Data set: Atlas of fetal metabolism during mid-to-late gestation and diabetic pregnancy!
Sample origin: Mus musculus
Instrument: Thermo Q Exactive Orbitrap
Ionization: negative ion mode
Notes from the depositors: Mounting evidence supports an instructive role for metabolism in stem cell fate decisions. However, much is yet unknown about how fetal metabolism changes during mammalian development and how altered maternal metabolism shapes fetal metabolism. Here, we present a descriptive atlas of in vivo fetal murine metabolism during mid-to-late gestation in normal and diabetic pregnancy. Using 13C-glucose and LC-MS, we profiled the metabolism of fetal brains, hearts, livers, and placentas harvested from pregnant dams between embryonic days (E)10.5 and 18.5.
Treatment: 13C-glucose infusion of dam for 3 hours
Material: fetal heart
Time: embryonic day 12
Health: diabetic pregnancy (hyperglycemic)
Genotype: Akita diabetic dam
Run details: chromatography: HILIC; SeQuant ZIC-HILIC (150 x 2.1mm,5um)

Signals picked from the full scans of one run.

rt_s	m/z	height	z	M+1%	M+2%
559	182.927	2.0e4	-	-	-
559	165.008	1.8e4	-	-	-
559	121.014	1.5e4	-	-	-
559	171.999	1.4e4	-	-	-
559	387.008	1.4e4	-	-	-
559	124.039	8.3e3	-	-	-
559	152.533	8.3e3	-	-	-
559	97.028	8.2e3	-	-	-
562	182.955	7.0e4	-	-	-
562	135.010	3.2e4	-	-	-
562	276.969	2.3e4	-	-	-
562	184.951	2.3e4	-	-	-
562	535.035	1.5e4	-	-	-
562	169.086	1.1e4	-	-	-
562	370.014	9.5e3	-	-	-
566	314.017	1.7e5	1	11	-
566	228.995	1.7e5	1	6	-
566	258.977	1.6e5	-	-	-
566	128.984	6.6e4	-	-	-
566	289.114	5.2e4	-	-	-
566	182.995	4.7e4	-	-	-
566	415.035	4.0e4	-	-	-
566	157.010	3.9e4	-	-	-
566	152.978	2.2e4	-	-	-
566	593.048	2.1e4	-	-	-
566	418.101	2.1e4	-	-	-
566	685.004	1.8e4	-	-	-
566	280.958	1.6e4	-	-	-
566	310.987	1.4e4	-	-	-
566	268.988	1.2e4	-	-	-
566	107.049	9.6e3	-	-	-
569	571.065	1.7e5	1	20	9
569	568.055	1.7e5	1	43	-
569	404.012	1.5e5	-	-	-
569	361.007	1.3e5	-	-	-
569	587.028	1.0e5	1	40	28
569	282.019	8.9e4	2	32	-
569	425.079	6.1e4	-	-	-
569	570.061	5.6e4	-	-	-
569	174.967	4.4e4	-	-	-
569	772.216	4.3e4	-	-	-
569	307.150	3.6e4	-	-	-
569	79.955	3.5e4	-	-	-
569	135.034	3.4e4	-	-	-
569	94.991	3.3e4	-	-	-
569	250.977	2.7e4	-	-	-
569	153.984	2.6e4	-	-	-
569	326.972	2.6e4	-	-	-
569	609.010	2.6e4	-	-	-
569	590.038	2.3e4	-	-	-
569	135.033	2.0e4	-	-	-
569	335.156	1.8e4	-	-	-
569	285.029	1.8e4	-	-	-
569	440.083	1.8e4	-	-	-
569	348.954	1.6e4	-	-	-
569	437.017	1.5e4	-	-	-
569	206.988	1.5e4	-	-	-
569	290.970	1.4e4	-	-	-
569	228.983	1.4e4	-	-	-
569	126.002	1.3e4	-	-	-
569	284.953	1.2e4	-	-	-
569	85.011	7.8e3	-	-	-
572	152.001	1.4e5	-	-	-
572	139.013	9.5e4	-	-	-
572	178.902	6.7e4	-	-	-
572	217.973	6.4e4	-	-	-
572	665.212	6.3e4	1	27	-
572	183.003	5.0e4	-	-	-
572	176.018	2.8e4	-	-	-
572	265.071	2.8e4	-	-	-
572	241.011	1.5e4	-	-	-
572	407.078	1.4e4	-	-	-
572	166.974	1.4e4	-	-	-
572	315.950	1.3e4	-	-	-
572	95.023	1.2e4	-	-	-
576	536.066	6.8e4	-	-	-
576	189.039	6.7e4	-	-	-
576	384.031	4.0e4	-	-	-
576	319.042	3.8e4	-	-	-
576	197.019	3.4e4	-	-	-
576	138.029	1.8e4	-	-	-
576	135.070	1.5e4	-	-	-
579	132.029	1.1e5	-	-	-
579	176.038	7.2e4	-	-	-
579	182.956	6.9e4	-	-	-
579	164.985	6.7e4	-	-	-
579	181.024	3.1e4	-	-	-
579	177.042	2.8e4	-	-	-
579	201.980	1.5e4	-	-	-
579	456.019	1.5e4	-	-	-
579	118.917	9.3e3	-	-	-
579	96.979	8.3e3	-	-	-
579	166.060	7.8e3	-	-	-
583	356.998	1.0e5	1	16	-
583	317.098	8.7e4	-	-	-
583	281.003	6.9e4	1	23	-
583	154.997	6.7e4	-	-	-
583	519.050	5.6e4	-	-	-
583	231.086	4.8e4	-	-	-
583	467.042	4.4e4	-	-	-
583	470.108	4.2e4	-	-	-
583	162.967	2.8e4	-	-	-
583	402.993	1.9e4	-	-	-
583	489.024	1.9e4	-	-	-
583	176.934	1.4e4	-	-	-
583	210.003	1.1e4	-	-	-
586	160.961	1.2e5	-	-	-
586	378.980	5.8e4	-	-	-
586	212.953	5.3e4	-	-	-
586	220.982	5.1e4	-	-	-
586	220.969	2.5e4	-	-	-
586	155.008	2.3e4	-	-	-
586	336.998	2.1e4	-	-	-
586	236.947	2.0e4	-	-	-
586	138.979	2.0e4	-	-	-
586	400.961	1.9e4	-	-	-
586	249.014	1.6e4	-	-	-
586	527.954	1.5e4	-	-	-
586	363.018	1.4e4	-	-	-
586	197.008	1.4e4	-	-	-
586	492.091	1.4e4	-	-	-
586	302.985	9.9e3	-	-	-
586	360.008	9.6e3	-	-	-
590	208.024	1.1e5	-	-	-
590	116.927	8.1e4	-	-	-
590	194.905	5.0e4	-	-	-
590	215.055	5.0e4	-	-	-
590	505.986	3.3e4	-	-	-
590	179.008	3.3e4	-	-	-
590	225.014	2.8e4	-	-	-
590	235.023	2.7e4	-	-	-
590	165.029	1.9e4	-	-	-
590	136.014	1.9e4	-	-	-
590	302.146	1.6e4	-	-	-
590	241.059	1.3e4	-	-	-
593	223.023	4.7e4	-	-	-
593	274.140	3.6e4	-	-	-
593	224.019	3.3e4	-	-	-
593	349.053	3.1e4	-	-	-
593	149.007	2.7e4	-	-	-
593	235.952	2.6e4	-	-	-
593	330.038	1.1e4	-	-	-
593	206.008	1.1e4	-	-	-
593	305.993	1.1e4	-	-	-
597	172.956	1.5e5	-	-	-
597	188.938	9.2e4	-	-	-
597	156.942	8.4e4	-	-	-
597	158.942	7.6e4	-	-	-
597	140.976	5.7e4	-	-	-
597	224.915	5.3e4	-	-	-
597	118.997	5.2e4	-	-	-
597	325.064	4.3e4	-	-	-
597	286.012	3.7e4	-	-	-
597	216.927	3.0e4	-	-	-
597	174.945	2.9e4	-	-	-
597	180.957	2.7e4	-	-	-
597	401.059	2.1e4	-	-	-
597	176.941	2.0e4	-	-	-
597	151.037	2.0e4	-	-	-
597	238.910	1.9e4	-	-	-
597	307.994	1.8e4	-	-	-
597	136.948	1.8e4	-	-	-
597	246.929	1.8e4	-	-	-
597	258.891	1.6e4	-	-	-
597	173.956	1.5e4	-	-	-
597	643.114	1.5e4	-	-	-
597	260.891	1.4e4	-	-	-
597	162.959	1.3e4	-	-	-
597	167.943	1.3e4	-	-	-
597	174.916	1.3e4	-	-	-
597	187.060	1.1e4	-	-	-
597	232.923	9.9e3	-	-	-
597	377.141	9.7e3	-	-	-
597	240.142	9.4e3	-	-	-
597	280.872	8.6e3	-	-	-
597	120.044	8.5e3	-	-	-
597	248.079	7.5e3	-	-	-
600	288.083	1.7e5	1	9	-
600	326.979	7.0e4	-	-	-
600	118.950	6.9e4	-	-	-
600	308.056	6.1e4	-	-	-
600	228.931	5.1e4	-	-	-
600	222.914	4.8e4	-	-	-
600	285.072	4.5e4	-	-	-
600	136.960	4.1e4	-	-	-
600	206.948	3.9e4	-	-	-
600	204.912	2.9e4	-	-	-
600	192.918	2.8e4	-	-	-
600	290.028	2.8e4	-	-	-
600	312.010	2.6e4	-	-	-
600	272.018	2.2e4	-	-	-
600	154.973	2.2e4	-	-	-
600	142.979	2.0e4	-	-	-
600	154.946	1.7e4	-	-	-
600	264.907	1.7e4	-	-	-
600	310.065	1.7e4	-	-	-
600	268.070	1.5e4	-	-	-
600	187.023	1.5e4	-	-	-
600	244.905	1.5e4	-	-	-
600	196.927	1.4e4	-	-	-
600	171.959	1.3e4	-	-	-
600	240.889	1.3e4	-	-	-
600	294.903	1.2e4	-	-	-
600	347.986	1.2e4	-	-	-
600	377.981	1.1e4	-	-	-
600	165.942	1.0e4	-	-	-
600	411.088	9.2e3	-	-	-
600	166.060	8.7e3	-	-	-
600	316.043	8.4e3	-	-	-
600	257.019	8.1e3	-	-	-
600	200.940	8.1e3	-	-	-
600	254.918	7.8e3	-	-	-
604	338.065	1.4e5	1	11	-
604	182.008	9.9e4	-	-	-
604	146.044	9.1e4	-	-	-
604	190.034	7.2e4	-	-	-
604	168.980	6.4e4	-	-	-
604	194.945	2.7e4	-	-	-
604	360.047	1.9e4	-	-	-
604	154.013	1.9e4	-	-	-
604	222.998	1.8e4	-	-	-
604	106.039	1.3e4	-	-	-
604	178.013	1.2e4	-	-	-
604	233.102	1.1e4	-	-	-
604	100.002	1.0e4	-	-	-
604	185.044	8.3e3	-	-	-
607	217.070	8.9e4	-	-	-
607	182.930	3.4e4	-	-	-
607	311.048	2.5e4	-	-	-
607	211.995	2.1e4	-	-	-
607	205.013	1.5e4	-	-	-
607	245.065	1.3e4	-	-	-
607	112.998	9.5e3	-	-	-
607	179.034	7.2e3	-	-	-
611	655.107	1.2e5	1	26	-
611	165.039	1.1e5	-	-	-
611	271.056	9.5e4	-	-	-
611	236.022	9.2e4	-	-	-
611	731.098	6.9e4	1	24	-
611	649.091	4.6e4	-	-	-
611	822.230	3.7e4	-	-	-
611	677.088	3.6e4	-	-	-
611	251.055	3.5e4	-	-	-
611	753.080	2.9e4	-	-	-
611	182.979	2.6e4	-	-	-
611	671.074	2.6e4	-	-	-
611	313.003	2.4e4	-	-	-
611	844.210	2.3e4	-	-	-
611	70.348	2.0e4	-	-	-
611	139.038	1.8e4	-	-	-
611	611.193	1.7e4	-	-	-
611	144.029	1.7e4	-	-	-
611	99.988	1.6e4	-	-	-
611	249.003	1.4e4	-	-	-
611	112.014	1.4e4	-	-	-
614	709.114	8.5e4	1	28	-
614	262.952	6.6e4	-	-	-
614	306.066	3.6e4	-	-	-
614	156.003	3.5e4	-	-	-
614	667.062	2.8e4	1	44	47
614	366.925	2.2e4	-	-	-
614	88.980	2.1e4	-	-	-
614	320.061	1.9e4	-	-	-
614	312.962	1.6e4	-	-	-
614	327.118	1.5e4	-	-	-
614	252.910	9.7e3	-	-	-
617	210.971	1.8e5	-	-	-
617	588.072	1.3e5	1	21	-
617	288.949	1.2e5	-	-	-
617	150.961	1.1e5	-	-	-
617	300.075	9.9e4	-	-	-
617	270.938	5.1e4	-	-	-
617	144.944	5.0e4	-	-	-
617	209.974	4.8e4	-	-	-
617	208.945	4.6e4	-	-	-
617	714.242	4.6e4	-	-	-
617	278.030	3.9e4	-	-	-
617	184.937	3.8e4	-	-	-
617	128.979	3.8e4	-	-	-
617	128.966	3.5e4	-	-	-
617	287.952	3.2e4	-	-	-
617	216.933	3.1e4	-	-	-
617	222.946	3.0e4	-	-	-
617	132.993	2.3e4	-	-	-
617	126.942	2.1e4	-	-	-
617	275.087	2.1e4	-	-	-
617	293.533	2.0e4	-	-	-
617	230.927	1.9e4	-	-	-
617	254.981	1.9e4	-	-	-
617	154.024	1.7e4	-	-	-
617	168.959	1.7e4	-	-	-
617	198.014	1.7e4	-	-	-
617	166.935	1.6e4	-	-	-
617	228.920	1.6e4	-	-	-
617	269.942	1.3e4	-	-	-
617	300.012	1.3e4	-	-	-
617	234.931	1.2e4	-	-	-
617	141.090	1.1e4	-	-	-
617	210.003	1.0e4	-	-	-
617	141.054	9.4e3	-	-	-
617	610.054	9.3e3	-	-	-
621	220.938	1.8e5	-	-	-
621	88.977	9.8e4	-	-	-
621	282.082	6.1e4	-	-	-
621	201.134	5.6e4	-	-	-
621	88.990	4.8e4	-	-	-
621	610.110	4.2e4	-	-	-
621	178.982	2.7e4	-	-	-
621	230.911	2.4e4	-	-	-
621	88.991	2.0e4	-	-	-
621	148.966	1.9e4	-	-	-
621	150.969	1.6e4	-	-	-
621	554.120	1.5e4	-	-	-
621	138.986	1.1e4	-	-	-
624	208.936	1.9e5	-	-	-
624	186.963	1.6e5	-	-	-
624	261.072	5.9e4	-	-	-
624	201.039	4.4e4	-	-	-
624	290.054	4.0e4	-	-	-
624	230.918	3.6e4	-	-	-
624	136.950	3.6e4	-	-	-
624	89.009	3.2e4	-	-	-
624	298.915	2.2e4	-	-	-
624	252.900	1.9e4	-	-	-
624	204.997	1.8e4	-	-	-
624	328.885	1.8e4	-	-	-
624	198.003	1.7e4	-	-	-
624	99.007	1.5e4	-	-	-
624	230.906	1.1e4	-	-	-
624	171.909	1.1e4	-	-	-
624	163.075	1.1e4	-	-	-
624	183.101	8.9e3	-	-	-
624	72.008	8.6e3	-	-	-
627	166.974	1.7e5	-	-	-
627	180.980	1.2e5	-	-	-
627	168.962	5.3e4	-	-	-
627	234.003	5.1e4	-	-	-
627	169.984	3.5e4	-	-	-
627	183.027	3.1e4	-	-	-
627	247.056	2.1e4	-	-	-
627	256.969	1.7e4	-	-	-
627	411.146	1.5e4	-	-	-
627	151.038	1.3e4	-	-	-
627	85.003	1.1e4	-	-	-
627	276.987	9.8e3	-	-	-
627	77.013	9.8e3	-	-	-
631	308.047	1.6e5	1	6	10
631	174.936	1.4e5	-	-	-
631	298.026	1.3e5	-	-	-
631	336.857	8.5e4	-	-	-
631	314.875	8.3e4	-	-	-
631	238.890	8.2e4	-	-	-
631	264.941	8.2e4	-	-	-
631	152.916	6.3e4	-	-	-
631	196.930	6.2e4	-	-	-
631	218.904	5.8e4	-	-	-
631	136.938	5.1e4	-	-	-
631	232.882	4.8e4	-	-	-
631	406.013	4.7e4	-	-	-
631	180.941	3.7e4	-	-	-
631	97.958	3.5e4	-	-	-
631	320.007	3.4e4	-	-	-
631	96.933	3.4e4	-	-	-
631	134.914	3.3e4	-	-	-
631	427.994	3.1e4	-	-	-
631	96.962	2.8e4	-	-	-
631	186.953	2.7e4	-	-	-
631	232.873	2.7e4	-	-	-
631	96.947	2.6e4	-	-	-
631	341.989	2.6e4	-	-	-
631	254.855	2.6e4	-	-	-
631	246.061	2.5e4	-	-	-
631	238.878	2.4e4	-	-	-
631	120.936	2.3e4	-	-	-
631	96.961	2.0e4	-	-	-
631	96.983	2.0e4	-	-	-
631	298.035	1.9e4	-	-	-
631	198.990	1.8e4	-	-	-
631	395.086	1.8e4	-	-	-
631	184.893	1.7e4	-	-	-
631	218.912	1.5e4	-	-	-
631	222.040	1.3e4	-	-	-
631	404.042	1.3e4	-	-	-
631	157.060	1.1e4	-	-	-
634	158.933	1.7e5	-	-	-
634	254.990	8.5e4	1	17	-
634	260.872	4.8e4	-	-	-
634	270.924	4.0e4	-	-	-
634	174.907	2.6e4	-	-	-
634	336.867	2.4e4	-	-	-
634	286.002	2.0e4	-	-	-
634	254.864	2.0e4	-	-	-
634	222.014	1.4e4	-	-	-
634	261.010	1.3e4	-	-	-
634	202.923	1.2e4	-	-	-
634	300.864	1.1e4	-	-	-
634	320.017	1.1e4	-	-	-
634	156.938	1.0e4	-	-	-
638	203.055	8.9e4	-	-	-
638	155.008	8.2e4	-	-	-
